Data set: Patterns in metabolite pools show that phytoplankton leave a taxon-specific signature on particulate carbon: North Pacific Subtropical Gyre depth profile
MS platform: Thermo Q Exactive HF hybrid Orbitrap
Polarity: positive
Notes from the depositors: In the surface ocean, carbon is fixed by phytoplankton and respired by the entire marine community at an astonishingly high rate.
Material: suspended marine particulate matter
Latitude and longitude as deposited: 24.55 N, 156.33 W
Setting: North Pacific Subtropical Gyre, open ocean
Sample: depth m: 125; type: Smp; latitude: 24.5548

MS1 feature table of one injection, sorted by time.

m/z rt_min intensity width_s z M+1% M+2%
368.872 0.73 2.2e5 2 - - -
460.844 0.73 2.1e5 1 - - -
598.773 0.73 1.8e5 2 - - -
646.764 0.73 1.5e5 1 - - -
600.770 0.73 1.5e5 2 - - -
660.813 0.74 4.4e5 2 - - -
460.862 0.74 4.0e5 2 - - -
482.856 0.74 3.9e5 2 - - -
268.961 0.74 3.9e5 2 - - -
472.827 0.74 3.7e5 2 - - -
616.816 0.74 3.6e5 1 - - -
444.884 0.74 3.6e5 2 - - -
378.894 0.74 3.4e5 2 - - -
406.837 0.74 3.2e5 2 - - -
348.878 0.74 3.1e5 2 - - -
682.807 0.74 3.0e5 1 - - -
326.884 0.74 3.0e5 2 - - -
544.895 0.74 2.8e5 1 - - -
394.871 0.74 2.8e5 2 - - -
454.913 0.74 2.7e5 1 - - -
662.809 0.74 2.6e5 2 - - -
512.872 0.74 2.6e5 1 - - -
474.824 0.74 2.6e5 2 - - -
550.843 0.74 2.5e5 1 - - -
416.866 0.74 2.2e5 1 - - -
570.830 0.74 2.2e5 1 - - -
117.055 0.74 2.2e5 2 - - -
608.801 0.74 2.2e5 1 - - -
232.908 0.74 1.9e5 3 - - -
365.106 0.74 1.5e5 2 - - -
239.162 0.74 1.5e5 4 - - -
299.923 0.74 1.4e5 2 - - -
424.897 0.74 4.0e5 2 - - -
266.928 0.74 3.9e5 2 - - -
307.954 0.74 3.8e5 2 - - -
297.926 0.74 3.6e5 3 - - -
223.989 0.74 3.5e5 2 - - -
277.098 0.74 3.2e5 3 - - -
450.833 0.74 3.0e5 2 - - -
518.820 0.74 2.7e5 2 - - -
382.845 0.74 2.6e5 3 - - -
528.849 0.74 2.6e5 2 - - -
384.842 0.74 2.5e5 3 - - -
540.814 0.74 2.5e5 2 - - -
284.938 0.74 2.4e5 2 - - -
129.066 0.74 2.4e5 4 - - -
452.830 0.74 2.3e5 2 - - -
323.091 0.74 2.3e5 4 - - -
256.899 0.74 2.2e5 3 - - -
350.893 0.74 2.2e5 1 - - -
300.896 0.74 2.0e5 2 - - -
542.811 0.74 2.0e5 1 - - -
446.881 0.74 1.9e5 2 - - -
170.958 0.74 1.8e5 2 - - -
394.894 0.74 1.8e5 2 - - -
290.867 0.74 1.6e5 4 - - -
174.113 0.74 1.5e5 3 - - -
234.961 0.74 1.5e5 1 - - -
578.776 0.74 1.4e5 1 - - -
105.004 0.74 1.4e5 4 - - -
181.071 0.74 1.2e5 4 - - -
271.163 0.75 4.4e5 3 - - -
168.565 0.75 4.1e5 40 - - -
270.965 0.75 4.1e5 5 - - -
255.944 0.75 3.9e5 2 - - -
231.971 0.75 3.8e5 10 - - -
247.949 0.75 3.4e5 5 - - -
165.068 0.75 3.1e5 8 - - -
102.971 0.75 2.8e5 4 - - -
188.062 0.75 2.7e5 8 - - -
229.938 0.75 2.4e5 4 - - -
233.968 0.75 2.3e5 10 - - -
218.984 0.75 2.1e5 3 - - -
278.027 0.75 1.4e5 5 - - -
194.060 0.75 1.1e5 2 - - -
90.527 0.75 4.5e5 5 - - -
262.050 0.75 4.4e5 9 - - -
147.048 0.75 3.7e5 3 - - -
116.002 0.75 2.8e5 4 - - -
208.040 0.75 2.5e5 3 - - -
145.061 0.75 2.4e5 3 - - -
176.554 0.75 2.4e5 3 - - -
134.081 0.75 1.5e5 3 - - -
283.163 0.75 1.4e5 1 - - -
286.942 0.75 1.1e5 3 - - -
130.602 0.76 1.9e5 3 - - -
102.536 0.76 1.3e5 4 - - -
273.095 0.76 4.4e5 3 - - -
239.052 0.76 4.0e5 1 - - -
116.048 0.76 3.6e5 2 - - -
213.124 0.76 3.0e5 2 - - -
130.087 0.76 2.9e5 3 - - -
142.035 0.76 1.9e5 3 - - -
185.092 0.76 1.7e5 3 - - -
206.139 0.76 1.4e5 3 - - -
289.894 0.76 1.1e5 4 - - -
114.040 0.76 1.1e5 3 - - -
246.145 0.76 1.1e5 2 - - -
209.637 0.76 8.7e4 1 - - -
194.632 0.76 8.7e4 2 - - -
